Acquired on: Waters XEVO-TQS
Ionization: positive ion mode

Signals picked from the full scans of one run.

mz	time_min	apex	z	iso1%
609.431	8.34	7.7e7	-	-
614.489	8.34	7.6e7	-	-
614.681	8.34	7.6e7	-	-
614.745	8.34	7.6e7	-	-
614.553	8.34	7.2e7	-	-
363.572	8.34	6.9e7	-	-
614.809	8.34	6.8e7	-	-
358.129	8.34	5.0e7	-	-
363.700	8.34	4.3e7	-	-
358.257	8.38	9.9e7	-	-
358.193	8.38	6.1e7	-	-
279.690	8.38	3.9e7	-	-
744.709	8.41	1.1e8	-	-
788.435	8.41	1.0e8	-	-
744.645	8.41	1.0e8	-	-
744.133	8.41	1.0e8	-	-
657.384	8.41	1.0e8	-	-
656.039	8.41	1.0e8	-	-
657.448	8.41	1.0e8	-	-
788.499	8.41	1.0e8	-	-
655.975	8.41	9.0e7	-	-
789.203	8.41	7.7e7	-	-
460.062	8.41	7.4e7	-	-
657.768	8.41	7.3e7	-	-
459.998	8.41	7.2e7	-	-
657.896	8.41	7.1e7	-	-
459.934	8.41	6.6e7	-	-
460.830	8.41	6.4e7	-	-
657.960	8.41	6.3e7	-	-
658.088	8.41	5.9e7	-	-
658.024	8.41	5.7e7	-	-
658.152	8.41	5.0e7	-	-
363.508	8.45	9.3e7	-	-
657.512	8.45	8.9e7	-	-
363.636	8.45	5.7e7	-	-
279.626	8.45	5.2e7	-	-
658.536	8.48	4.4e7	-	-
459.870	8.51	7.6e7	-	-
459.806	8.51	7.0e7	-	-
820.189	8.51	3.8e7	-	-
543.487	8.51	3.6e7	-	-
537.020	8.55	1.1e8	-	-
537.212	8.55	1.0e8	-	-
537.789	8.55	1.0e8	-	-
537.661	8.55	1.0e8	-	-
537.084	8.55	9.9e7	-	-
537.725	8.55	9.9e7	-	-
537.276	8.55	9.5e7	-	-
537.853	8.55	9.4e7	-	-
537.404	8.55	9.2e7	-	-
537.340	8.55	9.2e7	-	-
537.597	8.55	9.0e7	-	-
537.917	8.55	8.9e7	-	-
537.533	8.55	8.7e7	-	-
537.469	8.55	8.5e7	-	-
537.981	8.55	8.4e7	-	-
538.045	8.55	8.0e7	-	-
538.109	8.55	7.9e7	-	-
538.237	8.55	7.5e7	-	-
538.173	8.55	7.4e7	-	-
538.301	8.55	6.8e7	-	-
538.493	8.55	6.5e7	-	-
521.334	8.55	4.1e7	-	-
761.354	8.55	4.0e7	-	-
761.290	8.55	3.9e7	-	-
658.408	8.55	3.9e7	-	-
521.719	8.55	3.8e7	-	-
658.728	8.58	4.5e7	-	-
521.398	8.58	4.0e7	-	-
820.381	8.58	4.0e7	-	-
658.664	8.62	4.7e7	-	-
658.472	8.62	4.4e7	-	-
499.374	8.62	3.9e7	-	-
673.133	8.62	3.7e7	-	-
655.911	8.65	8.0e7	-	-
848.998	8.65	4.2e7	-	-
629.086	8.65	3.3e7	-	-
715.899	8.68	5.2e7	-	-
848.037	8.68	5.2e7	-	-
717.180	8.68	5.1e7	-	-
672.621	8.68	4.8e7	-	-
521.462	8.68	4.6e7	-	-
805.400	8.68	4.5e7	-	-
805.336	8.68	4.4e7	-	-
804.888	8.68	4.4e7	-	-
717.308	8.68	4.3e7	-	-
672.813	8.68	4.2e7	-	-
849.254	8.68	4.2e7	-	-
673.005	8.68	4.2e7	-	-
115.882	8.68	4.2e7	-	-
116.074	8.68	3.9e7	-	-
671.917	8.68	3.9e7	-	-
849.446	8.68	3.6e7	-	-
849.190	8.72	4.4e7	-	-
848.934	8.72	4.3e7	-	-
573.578	8.75	5.5e7	-	-
659.048	8.75	5.3e7	-	-
573.386	8.75	5.0e7	-	-
849.126	8.75	4.9e7	-	-
685.361	8.85	1.0e8	-	-
551.938	8.85	1.0e8	-	-
683.953	8.85	9.5e7	-	-
685.489	8.85	9.2e7	-	-
685.553	8.85	7.8e7	-	-
551.874	8.85	6.8e7	-	-
551.810	8.85	5.0e7	-	-
655.463	8.92	8.3e7	-	-
655.527	8.92	8.1e7	-	-
655.783	8.92	7.7e7	-	-
655.655	8.92	7.6e7	-	-
655.847	8.92	7.5e7	-	-
658.664	8.92	5.1e7	-	-
848.870	8.92	5.0e7	-	-
658.536	8.92	4.7e7	-	-
655.335	8.96	9.0e7	-	-
654.503	8.96	8.2e7	-	-
116.074	8.96	5.6e7	-	-
673.005	8.96	4.6e7	-	-
672.685	8.96	4.4e7	-	-
744.133	8.96	3.9e7	-	-
820.573	8.96	3.8e7	-	-
68.682	8.99	5.4e7	-	-
803.992	8.99	5.4e7	-	-
115.754	8.99	5.2e7	-	-
848.934	8.99	4.8e7	-	-
849.062	8.99	4.7e7	-	-
700.598	8.99	4.5e7	-	-
701.174	8.99	4.4e7	-	-
761.354	8.99	4.4e7	-	-
521.719	8.99	4.0e7	-	-
584.142	8.99	3.8e7	-	-
543.743	8.99	3.4e7	-	-
761.226	9.02	5.4e7	-	-
700.150	9.02	5.2e7	-	-
804.952	9.02	5.1e7	-	-
776.335	9.02	4.9e7	-	-
761.162	9.02	4.8e7	-	-
776.271	9.02	4.8e7	-	-
700.022	9.02	4.7e7	-	-
776.143	9.02	4.7e7	-	-
658.856	9.02	4.6e7	-	-
805.272	9.02	4.6e7	-	-
115.690	9.02	4.6e7	-	-
776.207	9.02	4.5e7	-	-
700.662	9.02	4.4e7	-	-
673.069	9.02	4.4e7	-	-
672.941	9.02	4.4e7	-	-
776.079	9.02	4.4e7	-	-
777.103	9.02	4.3e7	-	-
700.790	9.02	4.3e7	-	-
776.527	9.02	4.3e7	-	-
700.726	9.02	4.2e7	-	-
700.918	9.02	4.2e7	-	-
776.463	9.02	4.1e7	-	-
699.894	9.02	4.1e7	-	-
99.935	9.02	4.1e7	-	-
700.854	9.02	4.0e7	-	-
849.446	9.02	3.9e7	-	-
659.112	9.02	3.9e7	-	-
499.310	9.02	3.8e7	-	-
788.371	9.02	3.7e7	-	-
521.783	9.02	3.6e7	-	-
673.197	9.02	3.6e7	-	-
573.578	9.02	3.5e7	-	-
654.375	9.02	3.4e7	-	-
611.992	9.02	3.3e7	-	-
655.207	9.06	1.0e8	-	-
657.640	9.06	9.1e7	-	-
848.294	9.06	6.1e7	-	-
116.010	9.06	5.9e7	-	-
848.229	9.06	5.7e7	-	-
848.165	9.06	5.5e7	-	-
654.439	9.06	5.5e7	-	-
115.882	9.06	5.4e7	-	-
115.946	9.06	5.4e7	-	-
700.406	9.06	5.4e7	-	-
805.144	9.06	5.2e7	-	-
658.472	9.06	4.9e7	-	-
700.470	9.06	4.9e7	-	-
761.290	9.06	4.6e7	-	-
658.152	9.06	4.4e7	-	-
658.728	9.06	4.4e7	-	-
701.046	9.06	4.4e7	-	-
744.197	9.06	4.1e7	-	-
658.088	9.06	4.1e7	-	-
659.048	9.06	4.1e7	-	-
820.253	9.06	4.1e7	-	-
717.372	9.06	3.9e7	-	-
521.654	9.06	3.7e7	-	-
658.216	9.06	3.6e7	-	-
551.362	9.06	3.6e7	-	-
744.261	9.06	3.6e7	-	-
573.450	9.06	3.6e7	-	-
551.426	9.06	3.5e7	-	-
584.526	9.06	3.5e7	-	-
584.462	9.06	3.4e7	-	-
543.807	9.06	3.3e7	-	-
832.417	9.06	3.1e7	-	-
655.271	9.09	1.0e8	-	-
655.591	9.09	8.3e7	-	-
